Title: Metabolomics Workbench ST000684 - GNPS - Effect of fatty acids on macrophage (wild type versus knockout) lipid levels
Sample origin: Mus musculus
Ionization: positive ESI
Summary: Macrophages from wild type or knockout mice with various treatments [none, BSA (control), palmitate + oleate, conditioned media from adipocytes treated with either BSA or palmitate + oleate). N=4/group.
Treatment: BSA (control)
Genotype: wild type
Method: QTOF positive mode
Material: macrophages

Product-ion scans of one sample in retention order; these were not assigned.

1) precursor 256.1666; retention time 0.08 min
59.0536   0.11
84.0776   0.05
84.0817   0.05
85.0393   0.04
89.0587   0.10
93.0713   0.09
102.0959   0.06
105.0324   0.21
105.0425   0.06
113.9496   0.14
117.0928   0.09
123.0529   0.05
127.0850   0.41
133.0847   0.05
143.1131   0.05
154.9750   0.21
155.0822   0.05
163.0749   0.78
197.0863   0.04
197.1324   0.07
214.1520   0.23
215.0231   0.12
239.1378   1.00
239.1629   0.10
256.1653   0.64

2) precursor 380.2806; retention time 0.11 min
60.0831   0.04
102.1276   1.00
195.1217   0.09
251.0444   0.12
363.1739   0.04
363.3021   0.04
380.2802   0.27

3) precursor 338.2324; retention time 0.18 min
59.0622   1.00
60.0645   0.17
60.0821   0.20
149.0218   0.07
256.9602   0.06
279.1566   0.05
280.0974   0.07
321.2132   0.04

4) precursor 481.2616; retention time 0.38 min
136.9391   0.03
152.9747   0.01
202.9674   0.02
218.9414   0.02
244.9519   0.01
300.9440   0.02
316.9187   0.03
316.9812   0.01
317.0640   0.01
317.1125   0.13
382.9474   0.01
398.9282   0.01
399.0488   0.01
399.1188   0.01
399.2018   0.02
421.1902   0.01
481.2603   1.00

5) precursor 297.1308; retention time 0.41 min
149.0222   1.00
150.0258   0.92
205.0842   0.13
206.0897   0.26
209.0795   0.06
214.9858   0.04
215.0655   0.11
215.1283   0.16
223.0968   0.05
237.1115   0.10
265.1428   0.09
279.1591   0.09
280.1607   0.46

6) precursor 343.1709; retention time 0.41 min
59.0607   0.04
143.0838   0.04
163.0770   0.07
181.0794   0.06
183.0632   0.05
213.0543   0.04
227.1799   0.04
255.1201   0.14
255.1580   0.04
260.9243   0.07
261.1087   0.35
261.1435   0.05
269.0839   0.05
269.1376   0.05
301.1411   0.20
302.1455   1.00
307.1989   0.04
325.2144   0.14

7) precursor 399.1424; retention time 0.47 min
59.0624   0.17
195.0965   0.10
199.0743   0.22
199.1459   0.08
256.9604   0.08
267.1218   0.09
273.2180   0.12
282.2158   0.11
292.2235   0.08
293.1894   0.08
299.1637   0.32
310.2179   0.10
311.1785   0.14
317.1134   0.66
320.2271   0.07
325.1315   0.14
328.2349   0.54
338.9687   0.19
339.1806   0.10
345.2135   0.13
346.2446   0.63
364.2566   0.44
381.1936   0.12
381.2596   0.14
381.3221   0.13
382.2190   0.11
382.2707   0.12
399.1433   1.00

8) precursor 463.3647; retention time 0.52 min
88.1126   0.60
376.2596   0.12
463.3638   1.00

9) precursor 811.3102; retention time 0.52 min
425.1367   1.00
434.3138   0.07
435.3203   0.15
436.3212   0.12
811.3116   0.16

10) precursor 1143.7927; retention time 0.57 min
376.2590   0.57
393.2855   1.00
751.5126   0.35
768.5367   0.90
1143.7910   0.33

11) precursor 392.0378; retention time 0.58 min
109.0979   0.08
113.0592   0.07
127.0728   0.11
149.0229   0.46
150.0254   0.30
203.1447   0.06
271.9346   0.08
280.1681   0.06
292.2021   0.12
293.2032   0.06
297.1675   0.09
308.1980   0.10
309.1702   0.14
310.2336   0.10
311.1789   0.07
311.1961   0.06
325.1968   0.07
325.2274   0.07
328.2711   0.15
332.2339   0.12
343.2157   0.10
343.2437   0.07
350.9819   0.09
357.2060   0.10
357.2733   0.15
374.2422   0.27
375.2484   0.95
376.2610   1.00

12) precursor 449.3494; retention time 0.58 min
74.0979   0.13
302.1871   0.01
376.2600   0.13
432.1916   0.01
449.3488   1.00

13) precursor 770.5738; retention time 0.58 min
376.2603   0.68
377.2635   1.00
378.2668   0.67
393.2872   0.43
394.2906   0.71
395.2933   0.45
753.5203   0.27

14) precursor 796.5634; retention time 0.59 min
376.2576   0.28
409.1623   0.52
410.1651   0.50
421.3175   1.00
796.5720   0.12

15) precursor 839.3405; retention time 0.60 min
425.1380   0.08
453.1675   0.24
463.3645   0.82
464.3677   1.00
839.3448   0.05

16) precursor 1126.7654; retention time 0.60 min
376.2589   0.68
751.5100   1.00
1126.7664   0.40

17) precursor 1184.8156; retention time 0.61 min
434.3119   1.00
809.5637   0.43
1184.8145   0.27

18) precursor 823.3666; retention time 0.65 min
409.1620   0.27
437.1938   1.00
823.3712   0.38

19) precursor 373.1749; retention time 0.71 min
59.0631   0.86
338.2367   0.05
373.1772   1.00

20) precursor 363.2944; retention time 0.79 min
59.0628   0.02
81.0699   0.01
123.1173   0.05
129.0663   0.01
143.0789   0.02
161.0995   0.01
169.1002   0.01
198.9728   0.01
201.1653   0.01
224.1635   0.04
251.0475   0.05
262.2091   0.01
267.2156   0.02
272.1844   0.02
285.2202   0.02
286.2042   0.01
290.2099   0.25
303.2320   0.12
314.2034   0.01
328.2247   0.01
328.2441   0.03
328.2632   0.02
345.2414   0.01
346.2483   0.04
363.2997   1.00

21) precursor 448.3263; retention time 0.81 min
59.0631   0.03
88.1137   0.05
102.1269   0.03
139.0717   0.05
149.0233   0.03
199.1332   0.05
230.2460   0.04
239.1696   0.04
285.2441   0.05
311.2231   0.02
339.2009   0.04
371.2667   0.04
381.2466   0.04
390.2479   0.03
395.3012   0.09
399.2654   0.05
399.2851   0.03
402.3051   0.05
412.2978   0.05
413.2552   0.03
413.3005   0.33
430.1725   0.02
430.3085   0.14
430.3323   0.07
430.8848   0.03
431.2193   0.08
431.3279   0.10
448.3224   1.00

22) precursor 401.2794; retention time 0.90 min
59.0626   1.00

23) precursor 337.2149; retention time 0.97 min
59.0632   0.68
216.9513   0.05
278.2325   0.04
279.0987   0.04
319.2082   0.05
319.2569   0.04
337.2181   1.00

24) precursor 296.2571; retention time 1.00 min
149.0229   1.00
205.0848   0.19
279.1576   0.21
296.2562   0.47

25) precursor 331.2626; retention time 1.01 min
91.0547   0.47
92.0583   0.27
149.0225   0.58
150.0260   0.43
205.0860   0.14
206.0890   0.24
240.0730   0.05
314.1461   1.00
331.2637   0.41

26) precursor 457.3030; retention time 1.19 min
59.0631   0.13
88.1159   0.01
149.0202   0.01
171.1065   0.01
199.1411   0.01
295.1905   0.01
296.1929   0.01
329.2206   0.01
337.2008   0.02
339.1774   0.01
359.9523   0.01
374.9333   0.01
397.3435   0.01
399.2524   0.06
404.3132   0.01
422.2714   0.01
423.2697   0.01
439.3127   0.03
439.3556   0.01
440.2576   0.05
440.2925   0.04
457.3082   1.00

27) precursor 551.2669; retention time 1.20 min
59.0625   0.09
119.0495   0.01
119.0865   0.01
272.2578   0.03
273.2578   0.02
273.2732   0.01
400.2057   0.01
491.2370   0.01
491.2821   0.01
492.2856   0.01
534.2368   0.01
534.2549   0.02
534.2718   0.02
542.8960   0.01
551.2694   1.00

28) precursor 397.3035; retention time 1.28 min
59.0627   0.08
119.0276   0.04
149.0239   0.09
150.0239   0.06
155.0771   0.04
157.1030   0.04
159.1121   0.03
169.1034   0.04
175.1510   0.04
197.1333   0.07
211.1489   0.04
223.1401   0.04
256.9570   0.04
266.1529   0.05
279.2126   0.03
293.2198   0.06
333.2380   0.04
337.1969   0.06
337.2295   0.05
347.2438   0.03
361.2833   0.04
361.3166   0.09
362.2458   0.11
365.2975   0.03
379.3014   0.38
380.2423   0.04
380.3242   0.04
397.3075   1.00

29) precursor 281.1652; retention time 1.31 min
121.0271   0.04
149.0227   0.50
150.0253   0.83
151.0272   1.00
205.0859   0.05
206.0890   0.04
207.0896   0.22
239.1430   0.04
281.1649   0.28

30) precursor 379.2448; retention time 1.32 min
59.0632   0.06
100.1136   0.10
101.1053   0.17
109.1025   0.05
127.0855   0.05
149.0199   0.15
157.1037   0.10
197.1308   0.06
204.0848   0.05
209.1320   0.07
214.9505   0.35
232.0736   0.24
247.1424   0.05
250.0834   0.43
256.9627   0.09
257.0046   0.08
257.9773   0.05
258.9803   0.07
275.0280   0.07
275.1732   0.05
296.1565   0.10
316.1712   0.11
318.9972   0.04
361.2374   0.14
361.2695   0.12
361.2834   0.29
362.2261   0.12
379.2465   1.00

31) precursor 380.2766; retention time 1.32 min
60.0827   0.04
102.1278   1.00
127.1497   0.04
133.0855   0.04
149.0241   0.07
195.1217   0.09
251.0458   0.21
251.0960   0.05
275.1600   0.09
338.9695   0.05
362.3257   0.05
363.2181   0.20
363.3126   0.08

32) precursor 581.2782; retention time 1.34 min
59.0621   0.06
301.1378   0.05
302.1446   0.06
303.1463   0.04
461.1618   0.01
499.1625   0.01
501.3728   0.04
518.9876   0.02
520.1780   0.01
521.3375   0.02
581.2786   1.00

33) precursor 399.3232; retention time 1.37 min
59.0631   0.20
88.1172   0.03
101.0990   0.04
119.0868   0.03
143.0124   0.04
171.0057   0.04
173.0985   0.04
178.9712   0.03
192.0999   0.04
199.0706   0.20
255.2012   0.05
256.9652   0.12
279.1538   0.07
287.1218   0.05
299.1607   0.40
315.1570   0.20
317.1147   0.08
338.3085   0.03
338.9795   0.11
363.2984   0.13
364.1505   0.05
364.2953   0.03
381.2970   0.12
381.3153   0.18
381.3306   0.08
382.2258   0.07
382.2714   0.04
399.3203   1.00

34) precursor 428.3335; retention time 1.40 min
88.1138   0.32
102.1251   0.09
225.1799   0.05
267.1627   1.00
308.1862   0.12
313.2694   0.33
327.1883   0.18
327.2210   0.14
333.2875   0.06
361.2674   0.30
368.2589   0.06
369.1260   0.14
369.2645   0.10
375.2935   0.12
379.2796   0.18
382.3084   0.20
393.2203   0.11
393.2448   0.05
393.2643   0.05
393.2853   0.14
393.3424   0.17
410.2668   0.11
410.3071   0.25
411.1656   0.19
411.2406   0.05
411.2815   0.05
411.3166   0.27
411.3413   0.19

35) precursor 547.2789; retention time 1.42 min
59.0628   0.12
89.0604   0.02
121.0651   0.03
133.0860   0.03
165.0961   0.02
177.1128   0.02
184.0727   0.40
185.0745   0.09
247.2096   0.03
291.2364   0.04
292.2263   0.04
292.2419   0.03
336.2577   0.02
360.2077   0.03
383.1440   0.05
399.1556   0.02
404.2359   0.08
425.1676   0.03
529.3486   0.05
530.1926   0.09
530.3523   0.05
530.3765   0.47
547.2795   1.00

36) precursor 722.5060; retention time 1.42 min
131.0683   0.01
133.0842   0.01
177.1091   0.01
184.0731   0.01
247.2069   0.01
259.1655   0.01
291.2280   0.02
335.2626   0.01
607.4781   0.01
607.5641   0.02
704.3840   0.01
704.4107   0.01
705.4789   0.10
705.5165   0.01
722.5016   1.00

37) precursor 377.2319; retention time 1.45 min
59.0611   0.09
85.0637   0.04
98.9751   0.10
123.1158   0.05
149.0213   0.06
191.0366   0.08
217.0499   0.10
256.9629   1.00
261.0486   0.11
317.0084   0.06
317.1752   0.04
317.2120   0.05
335.1960   0.06
340.7699   0.06
359.2756   0.05
360.2737   0.04
377.2288   0.22

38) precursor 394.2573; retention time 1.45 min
85.0652   0.19
113.0946   0.05
195.1157   0.06
227.2031   0.04
293.1756   0.10
377.2601   1.00
377.3260   0.11
394.2551   0.15

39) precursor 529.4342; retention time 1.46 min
59.0620   0.07
387.2928   0.12
388.2928   1.00
389.2679   0.08
529.4318   0.64

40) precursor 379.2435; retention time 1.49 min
101.1082   0.17
149.0197   0.16
157.1004   0.10
169.0960   0.07
181.0979   0.07
185.1429   0.07
195.1119   0.09
197.1361   0.11
209.1295   0.12
214.9573   0.14
215.1368   0.09
223.1506   0.15
232.0774   0.20
237.1581   0.07
241.1601   0.11
249.1633   0.11
250.0855   0.21
251.1830   0.12
258.9694   0.10
263.1729   0.08
265.1405   0.06
265.1953   0.07
277.2327   0.10
296.1567   0.10
319.2404   0.09
361.2872   1.00
362.2226   0.13
379.2473   0.69

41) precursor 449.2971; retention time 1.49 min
59.0629   0.88
121.1073   0.14
123.1122   0.04
133.0967   0.05
149.0216   0.10
175.1154   0.05
222.1374   0.04
223.1609   0.04
242.1614   0.06
266.1638   0.07
272.1728   0.07
308.2966   0.05
318.2086   0.05
368.3026   0.14
369.2993   0.17
378.2897   0.16
386.3123   0.16
388.3081   0.08
391.2451   0.08
396.2978   1.00
414.2656   0.04
414.3071   0.73
415.3257   0.14
431.2888   0.25
432.3194   0.37

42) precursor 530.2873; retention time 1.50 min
59.0625   0.03
103.0381   0.03
121.0996   0.03
203.1794   0.04
389.2711   0.55
453.3570   0.03
471.2322   0.04
495.3734   0.02
530.2903   1.00

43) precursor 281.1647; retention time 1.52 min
122.0303   0.04
149.0228   0.49
150.0267   0.83
151.0281   1.00
206.0934   0.09
207.0925   0.14
281.1662   0.20

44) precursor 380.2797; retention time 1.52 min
102.1278   1.00
149.0180   0.05
195.1243   0.09
210.1376   0.06
251.0459   0.36
279.0942   0.05
345.1819   0.05
362.2879   0.18
363.2130   0.08
363.3085   0.13
380.2800   0.32

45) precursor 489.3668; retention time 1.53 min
59.0635   0.21
105.0700   0.03
314.2816   0.02
341.1632   0.02
371.1913   0.01
385.1945   0.01
385.2062   0.02
392.3473   0.08
399.2347   0.05
406.2236   0.01
409.3631   0.03
409.3833   0.05
414.2451   0.02
440.3306   0.01
443.2379   0.04
457.2596   0.02
471.3035   0.03
489.3683   1.00

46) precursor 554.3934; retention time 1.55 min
184.0731   0.11
478.3293   0.06
496.3404   1.00
554.3934   0.17

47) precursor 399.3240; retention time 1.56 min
57.0737   0.04
59.0635   0.21
199.0727   0.22
251.1655   0.04
256.9656   0.21
269.1960   0.05
296.2964   1.00
299.1625   0.47
299.2272   0.07
314.2218   0.05
315.1507   0.05
317.1307   0.05
336.3266   0.11
338.9771   0.13
363.2929   0.08
381.3140   0.50
382.2646   0.05
382.2828   0.06
382.3044   0.09

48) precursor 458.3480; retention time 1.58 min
89.0621   0.04
121.0636   0.06
133.0848   0.04
165.0890   0.06
209.1208   0.04
291.2323   0.07
297.2984   0.04
315.1797   0.27
335.2581   0.04
363.3149   0.04
363.3375   0.03
381.3126   0.04
409.3249   0.03
423.3379   0.06
441.3255   0.64
458.3463   1.00

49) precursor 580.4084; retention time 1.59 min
184.0726   0.30
301.1400   0.14
302.1428   0.12
504.3394   0.05
522.3533   1.00

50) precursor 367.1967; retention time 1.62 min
88.1125   0.71
89.1158   0.23
322.3096   0.10
367.1950   1.00

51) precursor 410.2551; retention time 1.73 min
59.0609   0.04
102.9846   0.11
120.9956   0.11
132.1388   0.12
135.0110   0.30
135.1212   0.04
149.0236   0.18
193.0151   0.08
207.0322   0.24
225.0440   0.15
289.1854   0.06
293.1800   0.06
352.2046   0.07
361.2010   0.10
375.2457   0.08
375.2827   0.10
392.2864   0.06
392.3272   0.05
393.2323   1.00
393.3063   0.04
393.3435   0.06
